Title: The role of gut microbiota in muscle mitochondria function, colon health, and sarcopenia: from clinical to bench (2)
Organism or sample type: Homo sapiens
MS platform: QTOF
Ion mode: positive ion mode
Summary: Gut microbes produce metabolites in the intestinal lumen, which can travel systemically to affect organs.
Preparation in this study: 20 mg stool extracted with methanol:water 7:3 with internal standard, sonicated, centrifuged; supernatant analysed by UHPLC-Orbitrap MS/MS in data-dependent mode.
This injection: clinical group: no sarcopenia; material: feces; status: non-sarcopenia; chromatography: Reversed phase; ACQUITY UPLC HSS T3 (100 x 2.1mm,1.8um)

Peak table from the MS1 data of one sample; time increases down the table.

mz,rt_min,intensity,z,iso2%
297.168,5.09,4.9e2,-,-
239.163,5.09,4.9e2,-,-
367.209,5.10,8.5e2,-,-
671.406,5.10,6.7e2,3,-
351.215,5.10,4.3e2,-,-
684.431,5.10,6.5e2,3,-
369.224,5.10,4.6e2,-,-
173.961,5.10,3.0e2,-,-
686.083,5.11,6.7e2,3,-
353.206,5.12,1.2e3,-,-
516.275,5.12,8.1e2,-,-
700.757,5.13,6.6e2,3,-
702.744,5.13,3.2e2,-,-
114.064,5.14,6.8e2,-,-
699.107,5.14,5.9e2,3,-
162.032,5.15,1.4e3,-,-
306.092,5.15,1.3e3,-,-
98.070,5.15,9.3e2,-,-
635.164,5.15,5.1e2,-,-
146.071,5.15,4.4e2,-,-
715.432,5.15,7.0e2,3,-
428.173,5.15,6.8e2,-,-
349.198,5.15,6.5e2,-,-
345.051,5.15,6.0e2,-,-
713.782,5.15,5.7e2,3,-
722.349,5.15,4.0e2,-,-
319.165,5.16,7.1e2,-,-
728.455,5.16,6.1e2,3,-
265.141,5.16,5.2e2,-,-
153.128,5.16,5.0e2,-,-
259.097,5.16,3.9e2,-,-
242.130,5.16,3.6e2,-,-
331.165,5.17,4.1e2,-,-
337.162,5.17,3.6e2,-,-
173.961,5.17,2.8e2,-,-
730.109,5.18,7.3e2,3,-
347.183,5.18,4.5e2,-,-
401.337,5.18,4.1e2,-,-
381.187,5.18,3.2e2,-,-
744.784,5.19,7.5e2,3,-
